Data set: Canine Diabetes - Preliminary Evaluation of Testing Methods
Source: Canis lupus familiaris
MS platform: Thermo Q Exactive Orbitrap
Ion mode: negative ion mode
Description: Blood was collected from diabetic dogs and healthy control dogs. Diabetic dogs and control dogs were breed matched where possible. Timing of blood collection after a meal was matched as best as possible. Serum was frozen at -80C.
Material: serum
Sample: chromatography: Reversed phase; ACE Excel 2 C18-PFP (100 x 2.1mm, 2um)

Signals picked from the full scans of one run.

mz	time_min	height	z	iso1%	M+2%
257.1030	9.50	4.1e4	-	-	-
411.2387	9.51	3.4e5	-	-	-
230.0855	9.51	9.0e4	1	12	-
378.9183	9.51	4.4e4	-	-	-
167.0714	9.51	3.3e4	-	-	-
676.3372	9.53	4.3e5	1	39	-
245.0124	9.53	2.7e5	1	11	-
221.0807	9.53	7.2e4	-	-	-
275.9464	9.53	6.7e4	-	-	-
266.9236	9.53	3.4e4	-	-	-
269.1030	9.53	3.4e4	-	-	-
530.2792	9.54	1.5e5	1	33	-
245.1393	9.54	7.4e4	-	-	-
272.0963	9.54	6.1e4	-	-	-
189.0169	9.54	4.7e4	-	-	-
221.0279	9.54	3.9e4	-	-	-
197.0820	9.56	4.1e4	-	-	-
199.0975	9.57	4.3e5	1	11	-
243.1237	9.57	2.5e5	-	-	-
250.9018	9.57	8.6e4	-	-	-
252.8997	9.57	8.2e4	-	-	-
249.9848	9.57	6.8e4	-	-	-
514.2844	9.58	3.8e5	1	31	8
104.9537	9.58	1.8e5	-	-	-
512.2688	9.58	1.1e5	1	27	-
384.1486	9.58	7.3e4	1	26	-
225.0753	9.58	5.9e4	-	-	-
357.1013	9.60	2.1e5	1	18	-
403.1622	9.60	1.2e5	1	24	-
375.1661	9.60	5.8e4	-	-	-
387.1665	9.60	5.0e4	-	-	-
409.2231	9.62	2.1e5	-	-	-
227.0020	9.62	1.8e5	1	8	-
399.1942	9.62	1.2e5	-	-	-
393.1952	9.62	9.7e4	1	20	-
229.1081	9.62	5.8e4	-	-	-
343.2125	9.63	1.1e5	-	-	-
249.0321	9.63	5.8e4	-	-	-
273.1343	9.63	4.2e4	-	-	-
453.1769	9.64	1.4e5	-	-	-
141.0307	9.66	4.9e4	-	-	-
200.9652	9.66	3.7e4	-	-	-
113.0355	9.67	8.5e4	-	-	-
111.0200	9.67	8.2e4	-	-	-
98.0245	9.67	7.9e4	-	-	-
108.0202	9.67	7.7e4	-	-	-
156.9754	9.67	5.1e4	-	-	-
82.0294	9.67	3.3e4	-	-	-
138.0673	9.67	3.2e4	-	-	-
159.1027	9.69	4.1e5	-	-	-
122.0361	9.69	1.9e5	-	-	-
145.0519	9.69	1.6e5	1	6	-
136.0517	9.69	1.5e5	-	-	-
167.1294	9.69	1.4e5	-	-	-
237.1131	9.69	1.4e5	-	-	-
129.9758	9.69	1.3e5	-	-	-
134.0361	9.69	1.0e5	-	-	-
107.0250	9.69	9.7e4	-	-	-
229.1445	9.69	8.5e4	-	-	-
198.1135	9.69	7.3e4	-	-	-
149.0468	9.69	5.0e4	-	-	-
227.0905	9.69	4.5e4	-	-	-
164.0466	9.69	4.2e4	-	-	-
166.0623	9.69	3.8e4	-	-	-
418.2450	9.69	3.4e4	-	-	-
191.0576	9.69	3.0e4	-	-	-
189.1132	9.72	6.7e4	-	-	-
257.1394	9.72	5.4e4	-	-	-
270.1169	9.73	2.7e5	1	22	-
313.0364	9.73	1.7e5	1	14	-
244.0409	9.73	3.2e4	-	-	-
303.0073	9.73	3.2e4	-	-	-
393.1951	9.75	1.7e5	1	18	-
273.1708	9.75	6.9e4	1	16	-
183.0662	9.76	1.7e5	-	-	-
319.1219	9.76	1.0e5	1	17	-
125.0357	9.76	9.9e4	-	-	-
140.0466	9.76	6.8e4	-	-	-
566.2769	9.76	6.1e4	-	-	-
375.0755	9.76	5.9e4	-	-	-
185.0819	9.76	3.9e4	-	-	-
371.1707	9.76	3.6e4	-	-	-
273.1347	9.78	5.5e4	-	-	-
246.9739	9.78	4.7e4	-	-	-
425.1820	9.78	4.1e4	-	-	-
226.1449	9.78	3.4e4	-	-	-
272.0962	9.79	2.8e5	1	14	-
180.8996	9.79	9.2e4	-	-	-
119.0251	9.79	4.7e4	-	-	-
238.9316	9.79	4.2e4	-	-	-
243.0330	9.81	1.6e5	-	-	-
512.2685	9.81	1.2e5	1	28	-
146.9661	9.81	7.1e4	-	-	-
387.1661	9.81	6.8e4	-	-	-
245.1393	9.81	4.5e4	-	-	-
127.0765	9.81	3.5e4	-	-	-
99.0197	9.81	3.2e4	-	-	-
343.0855	9.82	1.6e5	1	18	-
411.2387	9.82	1.0e5	-	-	-
126.9050	9.82	7.2e4	-	-	-
120.0568	9.83	8.8e4	-	-	-
274.1118	9.83	6.5e4	-	-	-
123.0202	9.83	4.6e4	-	-	-
126.0309	9.83	4.5e4	-	-	-
97.0404	9.83	3.5e4	-	-	-
303.1450	9.83	3.3e4	-	-	-
223.0952	9.85	1.5e5	-	-	-
349.1058	9.85	4.5e4	-	-	-
367.0490	9.85	4.4e4	1	19	-
307.0314	9.85	4.1e4	-	-	-
82.9536	9.85	3.2e4	-	-	-
215.0389	9.87	8.7e4	-	-	-
247.0102	9.87	5.6e4	-	-	-
397.1785	9.88	3.8e5	-	-	-
214.1448	9.88	1.6e5	-	-	-
475.1946	9.88	1.6e5	-	-	-
343.2124	9.88	1.2e5	-	-	-
234.0770	9.88	4.5e4	-	-	-
258.9737	9.88	3.7e4	-	-	-
92.0250	9.89	1.9e5	-	-	-
229.0617	9.89	1.4e5	-	-	-
207.0695	9.89	1.2e5	1	13	-
151.0400	9.89	1.2e5	-	-	-
211.0974	9.89	6.7e4	-	-	-
337.1588	9.89	4.0e4	-	-	-
530.2795	9.89	3.3e4	-	-	-
213.0227	9.91	3.5e5	1	11	4
313.0241	9.91	2.2e5	-	-	-
268.0437	9.91	2.2e5	-	-	-
241.0250	9.91	2.0e5	-	-	-
319.0410	9.91	1.7e5	-	-	-
308.9389	9.91	8.5e4	-	-	-
243.0216	9.91	6.7e4	-	-	-
496.2739	9.91	5.1e4	1	29	-
443.1555	9.91	3.0e4	-	-	-
213.1132	9.92	2.7e5	-	-	-
512.2685	9.92	2.2e5	1	28	-
298.8881	9.92	1.1e5	-	-	-
674.3216	9.92	5.4e4	1	36	-
185.0819	9.92	4.0e4	-	-	-
415.1431	9.92	3.3e4	-	-	-
373.1501	9.92	3.3e4	-	-	-
336.6570	9.94	9.5e4	-	-	-
150.0017	9.94	3.8e4	-	-	-
209.0369	9.95	3.1e5	-	-	-
226.0271	9.95	1.5e5	-	-	-
199.0079	9.95	9.5e4	-	-	-
97.0589	9.95	4.7e4	-	-	-
271.1548	9.95	4.6e4	-	-	-
257.1396	9.95	3.7e4	-	-	-
178.0510	9.97	2.7e5	-	-	-
644.2423	9.97	1.5e5	-	-	-
572.2426	9.97	1.1e5	-	-	-
650.2583	9.97	9.7e4	1	29	-
241.1080	9.97	9.4e4	-	-	-
239.0911	9.97	9.3e4	-	-	-
134.0611	9.97	9.1e4	-	-	-
584.2713	9.97	6.8e4	-	-	-
199.0976	9.97	6.4e4	-	-	-
301.0621	9.97	5.6e4	-	-	-
288.0912	9.97	4.0e4	-	-	-
225.0222	9.97	4.0e4	-	-	-
214.1446	9.98	4.2e5	-	-	-
107.0361	9.98	2.1e5	-	-	-
131.0362	9.98	1.1e5	-	-	-
127.0513	9.98	6.2e4	-	-	-
150.0673	9.98	4.9e4	-	-	-
205.0120	9.98	4.1e4	-	-	-
151.0625	9.98	3.1e4	-	-	-
405.9916	9.99	3.8e5	-	-	-
164.8361	9.99	2.8e5	-	-	-
239.0017	9.99	1.6e5	-	-	-
152.0466	9.99	1.0e5	-	-	-
255.1601	9.99	9.3e4	-	-	-
93.0342	9.99	6.9e4	-	-	-
158.8467	9.99	6.5e4	-	-	-
84.0086	9.99	6.4e4	-	-	-
95.0248	9.99	5.8e4	-	-	-
155.0715	9.99	5.1e4	-	-	-
338.0777	10.01	4.1e5	1	18	36
107.0495	10.01	4.1e5	-	-	-
228.1602	10.01	3.5e5	-	-	-
241.0174	10.01	3.5e5	1	14	-
326.1250	10.01	3.4e5	-	-	-
416.0937	10.01	3.1e5	1	17	-
378.0951	10.01	3.0e5	-	-	-
222.1131	10.01	2.7e5	-	-	-
365.0959	10.01	1.4e5	-	-	-
361.1512	10.01	1.2e5	-	-	-
426.0493	10.01	1.1e5	-	-	-
376.1088	10.01	1.1e5	-	-	-
478.0640	10.01	1.0e5	-	-	-
283.1176	10.01	9.6e4	-	-	-
193.0902	10.01	9.5e4	-	-	-
213.1129	10.01	8.1e4	-	-	-
170.8332	10.01	6.2e4	-	-	-
195.0695	10.01	6.0e4	-	-	-
400.0485	10.01	5.5e4	-	-	-
400.0771	10.01	5.5e4	-	-	-
173.1182	10.02	4.2e5	1	9	-
319.1298	10.02	3.5e5	1	15	-
351.0183	10.02	1.1e5	-	-	-
406.0656	10.02	4.5e4	-	-	-
123.0565	10.02	3.9e4	-	-	-
498.2899	10.03	1.1e5	-	-	-
269.1397	10.03	1.1e5	-	-	-
148.0517	10.03	1.0e5	-	-	-
229.1443	10.03	8.5e4	-	-	-
211.0973	10.03	8.0e4	-	-	-
121.0520	10.03	8.0e4	-	-	-
175.0623	10.03	4.6e4	-	-	-
159.0673	10.03	4.4e4	-	-	-
243.0330	10.03	3.8e4	-	-	-
375.1084	10.05	4.3e5	-	-	-
347.2438	10.05	2.2e5	-	-	-
232.1011	10.05	1.0e5	-	-	-
178.9489	10.05	8.7e4	-	-	-
275.0055	10.05	6.4e4	-	-	-
260.1135	10.05	5.4e4	-	-	-
186.0408	10.05	5.1e4	-	-	-
397.0902	10.05	5.0e4	-	-	-
164.9272	10.06	4.0e5	-	-	-
253.0175	10.06	2.5e5	1	13	-
405.1917	10.06	2.5e5	-	-	-
395.1629	10.06	1.6e5	-	-	-
343.1398	10.06	3.2e4	-	-	-
109.0407	10.08	2.7e5	-	-	-
178.0509	10.08	1.5e5	-	-	-
276.1273	10.08	1.2e5	-	-	-
379.0831	10.08	7.6e4	1	17	-
118.0411	10.08	6.3e4	-	-	-
140.0468	10.08	5.1e4	-	-	-
121.0408	10.08	4.8e4	-	-	-
164.0467	10.08	4.0e4	-	-	-
253.1080	10.08	3.9e4	-	-	-
110.0359	10.09	1.2e5	-	-	-
124.0517	10.09	1.1e5	-	-	-
211.1339	10.09	8.4e4	-	-	-
261.9847	10.09	7.8e4	-	-	-
660.3422	10.09	7.1e4	-	-	-
337.1424	10.09	5.3e4	-	-	-
393.1950	10.09	3.7e4	-	-	-
355.1398	10.11	2.2e5	-	-	-
244.9947	10.12	1.8e5	1	10	10
309.1014	10.12	9.4e4	1	16	-
209.1183	10.12	7.9e4	-	-	-
242.9433	10.13	4.4e5	-	-	-
391.1893	10.13	2.4e5	1	19	-
164.9570	10.13	8.1e4	-	-	-
143.0353	10.13	6.4e4	-	-	-
260.1138	10.13	4.6e4	-	-	-
409.1901	10.15	8.1e4	1	24	-
453.1768	10.16	9.4e4	1	20	-
163.1128	10.16	8.2e4	-	-	-
372.9014	10.18	3.1e4	-	-	-
166.9243	10.19	1.3e5	-	-	-
239.0020	10.19	8.5e4	1	13	-
533.1298	10.19	5.1e4	-	-	-
273.0881	10.19	4.6e4	-	-	-
215.0393	10.19	3.4e4	-	-	-
154.8987	10.19	3.3e4	-	-	-
387.1666	10.21	3.4e4	-	-	-
369.1351	10.21	3.1e4	-	-	-
347.1533	10.22	2.8e5	1	19	4
494.2583	10.22	1.4e5	1	28	-
409.2229	10.22	1.3e5	1	27	-
215.1287	10.22	5.9e4	-	-	-
566.2768	10.22	4.8e4	-	-	-
399.1945	10.22	3.8e4	-	-	-
159.1027	10.24	4.0e5	1	8	-
347.2437	10.24	1.5e5	-	-	-
180.0301	10.25	3.4e4	-	-	-
227.0904	10.25	3.4e4	-	-	-
138.0197	10.27	2.5e5	1	5	-
213.1133	10.27	2.0e5	-	-	-
155.0715	10.27	4.8e4	-	-	-
244.9948	10.28	9.0e4	-	-	-
281.0026	10.28	3.3e4	-	-	-
264.0125	10.30	4.7e4	-	-	-
185.1183	10.30	4.6e4	-	-	-
271.1551	10.31	9.1e4	1	17	-
183.1025	10.31	4.3e4	-	-	-
225.1132	10.33	2.5e5	1	12	-
345.2282	10.33	6.4e4	-	-	-
209.0854	10.33	5.4e4	-	-	-
180.9731	10.34	3.2e5	-	-	-
437.2158	10.34	1.3e5	-	-	-
496.2745	10.34	7.0e4	1	28	-
405.2051	10.34	5.1e4	-	-	-
169.0868	10.34	5.0e4	-	-	-
179.0711	10.34	3.1e4	-	-	-
583.3118	10.37	3.2e4	-	-	-
449.2759	10.39	1.0e5	-	-	-
309.1345	10.39	4.5e4	-	-	-
162.0561	10.39	3.2e4	-	-	-
201.1133	10.40	4.8e4	-	-	-
393.1950	10.40	3.3e4	-	-	-
448.3070	10.41	4.1e5	1	30	-
373.1688	10.41	2.1e5	1	18	62
211.0976	10.41	9.7e4	-	-	-
229.0537	10.41	3.7e4	-	-	-
427.1975	10.41	3.2e4	-	-	-
237.1108	10.43	6.9e4	-	-	-
223.0975	10.43	5.6e4	-	-	-
213.1132	10.43	4.1e4	-	-	-
248.1291	10.44	2.3e5	-	-	-
297.1707	10.46	3.6e4	-	-	-
439.2469	10.47	1.6e5	1	22	34
205.0618	10.47	1.4e5	-	-	-
429.2131	10.47	6.5e4	-	-	-
378.9183	10.47	4.6e4	-	-	-
253.1081	10.49	3.8e5	-	-	-
151.0400	10.49	2.3e5	-	-	-
227.1289	10.49	9.9e4	1	14	-
229.1444	10.49	4.2e4	-	-	-
240.9114	10.49	3.3e4	-	-	-
188.9332	10.50	4.7e4	-	-	-
283.1549	10.50	3.4e4	-	-	-
329.2333	10.52	3.1e5	1	19	-
301.0720	10.52	8.0e4	-	-	-
181.0870	10.53	3.4e5	1	12	-
287.1398	10.53	1.4e5	-	-	-
254.9791	10.53	1.2e5	1	10	-
94.9247	10.53	4.1e4	-	-	-
217.0634	10.53	3.4e4	-	-	-
310.1636	10.55	1.6e5	-	-	-
173.1182	10.55	1.2e5	-	-	-
180.0789	10.55	4.0e4	-	-	-
367.1397	10.56	1.6e5	1	21	-
391.1889	10.56	1.3e5	1	19	-
225.1132	10.56	7.7e4	-	-	-
181.1234	10.56	6.8e4	-	-	-
237.0226	10.56	3.8e4	-	-	-
257.1758	10.58	7.4e4	-	-	-
136.9098	10.58	5.3e4	-	-	-
316.1221	10.58	4.0e4	-	-	-
337.0387	10.58	3.7e4	-	-	-
439.2469	10.59	1.7e5	1	24	31
258.9157	10.59	8.2e4	-	-	-
210.0408	10.59	7.1e4	-	-	-
183.1025	10.59	3.7e4	-	-	-
227.1289	10.62	1.2e5	1	15	-
146.9387	10.63	4.5e5	-	-	-
180.8996	10.63	1.1e5	-	-	-
169.0871	10.63	1.1e5	-	-	-
391.2131	10.63	6.8e4	-	-	-
566.2769	10.63	6.4e4	1	31	-
267.0874	10.63	4.9e4	-	-	-
143.1076	10.63	3.4e4	-	-	-
182.8962	10.63	3.3e4	-	-	-
209.1183	10.65	9.3e4	1	18	-
236.1291	10.65	9.0e4	-	-	-
257.1125	10.66	6.9e4	-	-	-
91.0296	10.68	4.0e4	-	-	-
229.0537	10.68	3.2e4	-	-	-
115.0400	10.69	3.1e5	-	-	-
373.1688	10.69	1.5e5	1	22	-
361.1267	10.69	1.1e5	-	-	-
177.0919	10.69	8.8e4	-	-	-
197.9631	10.69	8.4e4	-	-	-
141.0922	10.69	4.4e4	-	-	-
514.2843	10.69	3.5e4	-	-	-
295.1543	10.69	3.4e4	-	-	-
193.0254	10.71	5.2e4	-	-	-
227.1289	10.72	1.3e5	-	-	-
369.1553	10.72	9.0e4	-	-	-
209.0854	10.72	3.6e4	-	-	-
567.3181	10.74	3.4e4	-	-	-
369.2280	10.75	4.0e5	1	22	-
225.1496	10.75	1.2e5	-	-	-
146.9661	10.75	9.4e4	-	-	-
102.9488	10.75	6.5e4	-	-	-
437.2161	10.75	3.8e4	-	-	-
241.1444	10.75	3.7e4	-	-	-
209.1182	10.75	3.3e4	-	-	-
336.6569	10.77	3.8e4	2	35	-
239.1289	10.77	3.5e4	-	-	-
144.9433	10.77	3.2e4	-	-	-
197.0818	10.78	3.5e5	-	-	-
566.2767	10.78	2.9e5	1	29	9
283.1548	10.78	4.9e4	-	-	-
628.2470	10.78	4.9e4	1	41	-
634.2634	10.78	4.2e4	-	-	-
556.2492	10.78	3.9e4	1	42	41
316.1224	10.78	3.7e4	-	-	-
249.0226	10.80	3.3e4	-	-	-
496.2736	10.83	3.6e4	-	-	-
265.0174	10.84	1.1e5	1	15	-
169.0870	10.84	7.9e4	-	-	-
324.9034	10.84	3.9e4	-	-	-
164.0842	10.86	3.2e4	-	-	-
276.1449	10.87	3.4e5	-	-	-
315.1174	10.87	2.9e5	-	-	-
290.0951	10.87	1.8e5	-	-	-
157.0639	10.87	1.8e5	-	-	-
326.1276	10.87	1.7e5	-	-	-
266.1163	10.87	1.6e5	-	-	-
84.0811	10.87	1.4e5	-	-	-
333.1453	10.87	1.2e5	-	-	-
303.1347	10.87	1.2e5	-	-	-
